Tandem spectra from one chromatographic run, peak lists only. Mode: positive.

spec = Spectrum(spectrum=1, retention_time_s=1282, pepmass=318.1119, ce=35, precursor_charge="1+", data={230.0331: 130, 248.0436: 509, 254.0328: 316, 270.0644: 209, 272.0434: 148, 272.0802: 161, 288.0749: 172, 290.0904: 763, 295.0957: 771, 313.1065: 999})

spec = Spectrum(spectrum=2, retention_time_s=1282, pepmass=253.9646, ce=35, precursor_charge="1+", data={53.0002: 28, 190.9629: 33, 212.9380: 999, 226.9392: 40, 230.9486: 908, 248.9463: 428, 251.2471: 35, 253.9645: 142})

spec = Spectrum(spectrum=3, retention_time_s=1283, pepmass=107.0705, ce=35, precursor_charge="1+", data={51.9883: 841, 84.9453: 722, 91.0547: 999, 105.0701: 778})

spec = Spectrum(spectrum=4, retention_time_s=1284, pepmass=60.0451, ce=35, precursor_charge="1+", data={60.0451: 999, 60.0815: 6})

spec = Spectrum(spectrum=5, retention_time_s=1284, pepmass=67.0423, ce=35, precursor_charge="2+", data={67.0423: 999, 69.7389: 555, 69.7602: 731, 72.7398: 606, 72.7742: 618, 79.3632: 738, 79.3904: 592, 105.0461: 632, 115.6486: 563, 120.8516: 633})

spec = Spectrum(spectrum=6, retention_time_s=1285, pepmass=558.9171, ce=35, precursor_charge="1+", data={52.9735: 724, 307.9375: 999, 448.8001: 786, 467.3085: 718, 518.3190: 715, 541.0345: 911})

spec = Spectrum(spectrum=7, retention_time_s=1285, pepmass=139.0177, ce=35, data={56.9656: 999, 63.9012: 72, 73.0851: 88, 73.0968: 80, 83.8666: 83, 97.9918: 242, 103.0620: 89, 116.0022: 262, 134.0124: 204, 136.0963: 82})

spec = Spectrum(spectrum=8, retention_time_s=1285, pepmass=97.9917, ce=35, data={56.9655: 999})

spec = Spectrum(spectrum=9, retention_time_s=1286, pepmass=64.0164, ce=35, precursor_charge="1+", data={54.6083: 999, 56.1792: 904, 61.1086: 843, 61.8680: 863})

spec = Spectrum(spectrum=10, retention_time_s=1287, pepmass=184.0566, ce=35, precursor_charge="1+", data={117.0511: 352, 135.0615: 381, 136.0454: 294, 136.9964: 352, 137.9974: 742, 155.0068: 351, 156.0078: 999, 161.0134: 312, 161.0408: 542, 179.0239: 414})

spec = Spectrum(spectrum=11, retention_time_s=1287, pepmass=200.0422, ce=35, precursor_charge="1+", data={132.9661: 218, 135.9998: 680, 150.9762: 451, 152.9738: 238, 154.0100: 658, 159.0158: 544, 168.9873: 205, 176.9805: 314, 177.0264: 935, 194.9867: 999})

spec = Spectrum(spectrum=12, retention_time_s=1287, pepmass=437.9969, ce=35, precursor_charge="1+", data={79.0963: 146, 109.1451: 135, 124.9306: 172, 130.0981: 136, 274.9590: 999, 274.9945: 157, 302.2495: 181, 313.2605: 134, 349.3321: 147, 378.2690: 148})

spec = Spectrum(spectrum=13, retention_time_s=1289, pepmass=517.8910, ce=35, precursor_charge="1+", data={70.0240: 745, 137.0113: 727, 148.8328: 757, 217.8130: 760, 229.2584: 748, 266.9567: 999, 415.0756: 800})

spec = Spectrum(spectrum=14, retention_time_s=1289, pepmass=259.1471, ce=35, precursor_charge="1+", data={191.9570: 122, 209.9674: 134, 212.9762: 999, 212.9885: 558, 213.1642: 124, 217.1592: 189, 217.9947: 120, 230.9327: 119, 235.9921: 785, 236.0045: 364})

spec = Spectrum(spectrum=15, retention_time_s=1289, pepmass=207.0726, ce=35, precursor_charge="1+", data={72.0337: 182, 96.9900: 171, 100.0249: 275, 118.0351: 253, 128.1305: 186, 143.0302: 999, 161.0406: 245, 177.2024: 211, 180.9604: 278, 198.9708: 740})

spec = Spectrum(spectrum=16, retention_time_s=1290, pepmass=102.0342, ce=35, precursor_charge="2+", data={56.9656: 286, 60.9584: 999, 67.5106: 155, 74.0607: 207, 74.0971: 127, 79.0185: 291, 88.0237: 289, 90.5264: 79, 97.0080: 770, 120.0238: 167})

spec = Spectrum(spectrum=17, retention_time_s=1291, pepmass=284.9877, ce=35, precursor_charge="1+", data={62.0919: 162, 79.9998: 138, 111.0025: 167, 150.9768: 276, 214.9706: 236, 218.0334: 999, 224.7835: 170, 249.9513: 175, 261.9424: 269, 267.0091: 153})

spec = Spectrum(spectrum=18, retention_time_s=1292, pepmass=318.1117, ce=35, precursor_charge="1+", data={248.0435: 451, 254.0331: 262, 270.0646: 200, 272.0437: 146, 272.0798: 162, 288.0749: 185, 290.0904: 745, 295.0956: 624, 313.1064: 999, 318.1119: 120})

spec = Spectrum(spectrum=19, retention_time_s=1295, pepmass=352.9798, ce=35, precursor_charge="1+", data={61.0488: 143, 130.9869: 182, 158.8893: 184, 192.9890: 957, 211.0003: 999, 216.0053: 984, 226.9360: 183, 234.0155: 895, 239.0209: 311, 255.1548: 186})

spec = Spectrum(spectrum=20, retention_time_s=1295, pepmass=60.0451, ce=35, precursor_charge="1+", data={60.0452: 999, 60.0815: 8})

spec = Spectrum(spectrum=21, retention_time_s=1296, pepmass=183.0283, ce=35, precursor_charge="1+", data={110.0717: 24, 118.9861: 32, 135.9998: 50, 136.9964: 755, 153.0097: 28, 154.0104: 59, 155.0069: 999, 160.0123: 285, 178.0228: 468, 183.0282: 23})

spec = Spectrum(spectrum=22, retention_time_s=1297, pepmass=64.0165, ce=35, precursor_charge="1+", data={59.3314: 999})

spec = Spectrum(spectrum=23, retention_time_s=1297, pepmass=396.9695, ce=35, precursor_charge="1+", data={128.9300: 307, 151.9922: 322, 178.8878: 310, 192.9896: 423, 211.0003: 429, 216.0055: 999, 234.0166: 453, 239.0210: 441, 326.8877: 634, 370.8974: 785})

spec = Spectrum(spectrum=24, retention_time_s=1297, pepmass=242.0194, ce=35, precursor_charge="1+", data={194.9869: 198, 195.9878: 999, 212.9974: 189, 213.9890: 149, 213.9986: 974, 218.7578: 279, 218.9664: 542, 219.0040: 568, 236.9676: 174, 237.0156: 279})

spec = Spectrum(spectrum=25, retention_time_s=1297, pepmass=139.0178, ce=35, data={56.9655: 999, 68.9508: 76, 97.9918: 236, 116.0021: 248, 134.0125: 340})

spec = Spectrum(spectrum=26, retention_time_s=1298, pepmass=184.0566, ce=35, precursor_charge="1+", data={117.0511: 321, 135.0616: 360, 136.0456: 247, 137.9974: 726, 155.0069: 357, 156.0078: 999, 161.0132: 245, 161.0407: 558, 179.0239: 370, 179.0515: 237})

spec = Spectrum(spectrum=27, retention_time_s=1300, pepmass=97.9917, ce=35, data={56.9656: 999})

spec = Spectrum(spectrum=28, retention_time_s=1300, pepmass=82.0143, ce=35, data={56.9656: 39, 62.0246: 33, 71.0298: 999, 77.0091: 75, 80.0350: 250, 82.0144: 29})

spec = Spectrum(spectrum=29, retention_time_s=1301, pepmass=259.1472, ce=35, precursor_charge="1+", data={57.0704: 151, 209.9672: 196, 212.9621: 165, 212.9761: 999, 212.9887: 685, 217.1591: 171, 230.9334: 259, 235.9921: 728, 236.0047: 349, 248.9442: 237})

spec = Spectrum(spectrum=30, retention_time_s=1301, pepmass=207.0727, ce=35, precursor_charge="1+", data={79.0972: 210, 100.0245: 279, 109.0507: 190, 143.0302: 999, 161.0406: 470, 179.0056: 321, 192.1962: 179, 198.9707: 425, 200.0131: 182})

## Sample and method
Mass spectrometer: Q Exactive
Treatment: 13C7,15N-labelled homarine
Material: marine particulate matter on filter
Latitude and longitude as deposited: 48.15 N, 123.01 W
Method: HILIC positive mode DDA
Time: 0 hours
Dose: 90 nM
Setting: Puget Sound seawater, 8 m depth, summer
Project: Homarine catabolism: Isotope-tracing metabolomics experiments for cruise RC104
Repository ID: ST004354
